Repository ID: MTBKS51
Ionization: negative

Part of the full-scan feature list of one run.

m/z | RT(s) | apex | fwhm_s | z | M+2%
768.125 | 391 | 2.5e1 | 4 | - | -
610.081 | 391 | 4.9e0 | 4 | - | -
677.313 | 391 | 4.1e0 | 4 | - | -
115.922 | 391 | 2.3e1 | 12 | - | -
561.333 | 392 | 1.5e1 | 4 | - | -
790.276 | 392 | 3.0e1 | 6 | - | -
162.983 | 393 | 1.1e1 | 9 | - | -
134.986 | 393 | 9.1e0 | 10 | - | -
888.155 | 393 | 8.1e0 | 4 | - | -
103.920 | 394 | 9.4e0 | 7 | - | -
178.981 | 394 | 1.2e1 | 10 | - | -
122.898 | 394 | 4.1e0 | 8 | - | -
791.263 | 395 | 1.2e1 | 6 | - | -
125.925 | 395 | 1.2e1 | 5 | - | -
173.872 | 395 | 9.1e0 | 4 | - | -
127.874 | 395 | 9.1e0 | 5 | - | -
147.886 | 395 | 5.1e0 | 5 | - | -
125.877 | 396 | 2.3e1 | 9 | - | -
779.316 | 396 | 4.1e0 | 4 | - | -
137.012 | 396 | 3.9e1 | 3 | - | -
112.990 | 396 | 7.8e0 | 3 | - | -
172.858 | 396 | 5.1e0 | 6 | - | -
102.951 | 397 | 2.7e1 | 13 | - | -
827.254 | 397 | 9.1e0 | 3 | - | -
621.322 | 397 | 5.1e0 | 6 | - | -
501.302 | 398 | 5.9e0 | 5 | - | -
146.939 | 399 | 1.9e1 | 7 | - | -
162.979 | 399 | 9.4e0 | 3 | - | -
605.357 | 399 | 1.7e1 | 6 | - | -
604.337 | 400 | 1.5e1 | 5 | - | -
543.315 | 400 | 1.2e1 | 6 | - | -
114.940 | 400 | 7.1e0 | 4 | - | -
563.361 | 400 | 3.0e0 | 3 | - | -
127.870 | 400 | 1.6e1 | 7 | - | -
228.163 | 400 | 8.1e0 | 8 | - | -
112.981 | 400 | 4.1e0 | 4 | - | -
172.878 | 401 | 7.1e0 | 4 | - | -
603.337 | 401 | 3.0e1 | 10 | - | -
134.989 | 402 | 1.3e1 | 8 | - | -
625.206 | 402 | 1.2e1 | 5 | - | -
119.000 | 402 | 4.1e0 | 6 | - | -
490.131 | 403 | 2.7e1 | 7 | - | -
115.917 | 403 | 2.0e1 | 3 | - | -
507.124 | 403 | 1.7e1 | 4 | - | -
117.925 | 403 | 1.6e1 | 3 | - | -
103.922 | 403 | 1.4e1 | 7 | - | -
677.151 | 403 | 1.0e1 | 4 | - | -
165.912 | 404 | 6.1e0 | 4 | - | -
146.939 | 405 | 1.6e1 | 15 | - | -
125.880 | 405 | 1.7e1 | 5 | - | -
535.078 | 406 | 1.4e1 | 4 | - | -
492.116 | 406 | 1.0e1 | 6 | - | -
122.898 | 406 | 8.7e0 | 5 | - | -
134.894 | 407 | 9.3e0 | 6 | - | -
605.341 | 407 | 9.1e0 | 6 | - | -
136.895 | 407 | 8.1e0 | 8 | - | -
543.357 | 407 | 5.1e0 | 6 | - | -
144.935 | 407 | 4.3e0 | 6 | - | -
127.870 | 408 | 1.5e1 | 4 | - | -
791.257 | 408 | 4.1e0 | 4 | - | -
134.991 | 409 | 1.5e1 | 2 | - | -
127.876 | 409 | 1.0e1 | 6 | - | -
118.935 | 409 | 4.1e0 | 4 | - | -
145.929 | 410 | 1.2e1 | 4 | - | -
187.855 | 410 | 8.1e0 | 4 | - | -
100.933 | 412 | 2.0e1 | 9 | - | -
118.991 | 412 | 7.9e0 | 14 | - | -
603.335 | 413 | 1.9e1 | 4 | - | -
162.835 | 413 | 5.1e0 | 6 | - | -
114.935 | 413 | 4.1e0 | 3 | - | -
102.950 | 414 | 2.4e1 | 13 | - | -
127.869 | 414 | 1.3e1 | 5 | - | -
162.985 | 414 | 1.1e1 | 7 | - | -
137.010 | 415 | 3.9e1 | 38 | - | -
491.072 | 415 | 5.1e0 | 5 | - | -
125.875 | 416 | 1.4e1 | 5 | - | -
187.977 | 416 | 6.1e0 | 5 | - | -
112.984 | 416 | 4.1e0 | 9 | - | -
101.939 | 417 | 9.1e0 | 6 | - | -
103.922 | 417 | 1.4e1 | 5 | - | -
145.931 | 417 | 1.1e1 | 2 | - | -
134.895 | 417 | 9.1e0 | 4 | - | -
146.941 | 418 | 1.6e1 | 4 | - | -
172.865 | 419 | 9.1e0 | 4 | - | -
183.012 | 419 | 1.3e1 | 4 | - | -
101.934 | 420 | 1.0e1 | 4 | - | -
173.867 | 420 | 8.1e0 | 5 | - | -
190.924 | 420 | 6.1e0 | 4 | - | -
117.933 | 421 | 1.7e1 | 7 | - | -
134.983 | 421 | 6.1e0 | 3 | - | -
115.921 | 421 | 3.0e1 | 19 | - | -
118.995 | 422 | 5.6e0 | 3 | - | -
134.991 | 422 | 1.2e1 | 5 | - | -
114.942 | 422 | 8.1e0 | 6 | - | -
146.937 | 423 | 1.6e1 | 8 | - | -
135.902 | 423 | 9.0e0 | 4 | - | -
136.901 | 423 | 6.8e0 | 3 | - | -
235.927 | 424 | 4.1e0 | 6 | - | -
102.949 | 426 | 2.6e1 | 12 | - | -
144.921 | 426 | 1.2e1 | 5 | - | -
101.939 | 427 | 8.2e0 | 6 | - | -
134.895 | 427 | 1.2e1 | 6 | - | -
117.929 | 428 | 2.1e1 | 7 | - | -
614.253 | 428 | 1.2e1 | 4 | - | -
160.892 | 428 | 3.0e0 | 5 | - | -
123.905 | 428 | 5.1e0 | 11 | - | -
112.985 | 429 | 8.1e0 | 4 | - | -
172.875 | 429 | 9.8e0 | 3 | - | -
134.989 | 430 | 1.2e1 | 5 | - | -
262.863 | 430 | 6.8e0 | 3 | - | -
135.899 | 430 | 6.2e0 | 3 | - | -
103.920 | 431 | 1.3e1 | 7 | - | -
178.975 | 431 | 7.1e0 | 5 | - | -
115.921 | 432 | 3.2e1 | 14 | - | -
101.944 | 432 | 6.1e0 | 3 | - | -
137.012 | 432 | 3.1e1 | 5 | - | -
145.935 | 432 | 1.4e1 | 7 | - | -
217.868 | 432 | 1.3e1 | 7 | - | -
613.267 | 433 | 2.3e1 | 6 | - | -
100.932 | 433 | 1.9e1 | 12 | - | -
125.872 | 433 | 1.8e1 | 6 | - | -
207.837 | 433 | 4.1e0 | 10 | - | -
206.970 | 434 | 1.7e1 | 4 | - | -
102.952 | 434 | 2.5e1 | 2 | - | -
172.865 | 434 | 7.1e0 | 5 | - | -
100.934 | 435 | 2.2e1 | 8 | - | -
104.926 | 436 | 5.1e0 | 5 | - | -
135.902 | 437 | 7.1e0 | 8 | - | -
127.876 | 437 | 1.5e1 | 6 | - | -
103.918 | 437 | 1.3e1 | 10 | - | -
125.933 | 437 | 8.2e0 | 4 | - | -
114.936 | 438 | 1.5e1 | 6 | - | -
160.844 | 438 | 8.1e0 | 4 | - | -
270.861 | 438 | 3.3e0 | 4 | - | -
125.876 | 439 | 2.0e1 | 11 | - | -
677.133 | 439 | 1.0e1 | 3 | - | -
162.840 | 439 | 5.1e0 | 3 | - | -
170.834 | 439 | 5.1e0 | 5 | - | -
127.943 | 439 | 4.1e0 | 4 | - | -
101.940 | 440 | 1.2e1 | 4 | - | -
134.987 | 440 | 1.0e1 | 4 | - | -
102.949 | 441 | 2.5e1 | 8 | - | -
219.858 | 441 | 4.1e0 | 4 | - | -
134.893 | 442 | 1.4e1 | 7 | - | -
153.876 | 442 | 5.1e0 | 5 | - | -
126.881 | 442 | 4.1e0 | 10 | - | -
146.941 | 442 | 1.7e1 | 7 | - | -
476.111 | 442 | 1.5e1 | 4 | - | -
118.994 | 443 | 6.7e0 | 5 | - | -
115.923 | 443 | 2.9e1 | 7 | - | -
173.877 | 443 | 1.3e1 | 3 | - | -
162.841 | 443 | 8.1e0 | 4 | - | -
117.927 | 444 | 1.5e1 | 2 | - | -
145.928 | 444 | 1.5e1 | 7 | - | -
103.921 | 445 | 1.4e1 | 10 | - | -
123.903 | 446 | 1.0e1 | 4 | - | -
178.973 | 447 | 8.1e0 | 5 | - | -
100.932 | 447 | 2.3e1 | 14 | - | -
174.876 | 448 | 7.1e0 | 4 | - | -
125.872 | 448 | 2.7e1 | 8 | - | -
117.932 | 448 | 1.7e1 | 3 | - | -
172.870 | 449 | 8.1e0 | 5 | - | -
141.871 | 449 | 6.9e0 | 12 | - | -
118.993 | 449 | 1.4e1 | 4 | - | -
576.080 | 449 | 4.1e0 | 5 | - | -
174.882 | 450 | 1.4e1 | 9 | - | -
218.872 | 450 | 1.1e1 | 4 | - | -
102.951 | 451 | 2.6e1 | 11 | - | -
117.926 | 451 | 1.9e1 | 6 | - | -
134.989 | 451 | 1.1e1 | 3 | - | -
208.833 | 452 | 3.0e0 | 4 | - | -
206.973 | 453 | 1.9e1 | 5 | - | -
145.934 | 453 | 1.5e1 | 6 | - | -
125.933 | 453 | 8.1e0 | 7 | - | -
603.337 | 453 | 7.2e0 | 2 | - | -
125.871 | 454 | 1.9e1 | 9 | - | -
178.983 | 454 | 1.1e1 | 5 | - | -
183.019 | 454 | 1.1e1 | 4 | - | -
122.895 | 454 | 6.1e0 | 9 | - | -
102.948 | 455 | 2.2e1 | 3 | - | -
162.984 | 455 | 9.1e0 | 5 | - | -
127.874 | 455 | 1.5e1 | 4 | - | -
134.894 | 455 | 1.5e1 | 12 | - | -
114.941 | 455 | 7.1e0 | 3 | - | -
171.872 | 456 | 5.1e0 | 5 | - | -
137.009 | 456 | 4.2e1 | 56 | - | -
146.942 | 456 | 1.6e1 | 11 | - | -
329.229 | 457 | 9.1e0 | 3 | - | -
589.373 | 457 | 5.1e0 | 4 | - | -
173.870 | 457 | 1.1e1 | 5 | - | -
187.847 | 457 | 4.1e0 | 3 | - | -
165.904 | 457 | 4.1e0 | 11 | - | -
170.836 | 458 | 5.1e0 | 5 | - | -
102.949 | 459 | 2.8e1 | 5 | - | -
162.890 | 459 | 5.1e0 | 5 | - | -
168.831 | 459 | 3.0e0 | 4 | - | -
190.929 | 459 | 5.7e0 | 3 | - | -
171.899 | 460 | 7.5e0 | 4 | - | -
123.900 | 460 | 7.2e0 | 6 | - | -
162.989 | 460 | 1.2e1 | 7 | - | -
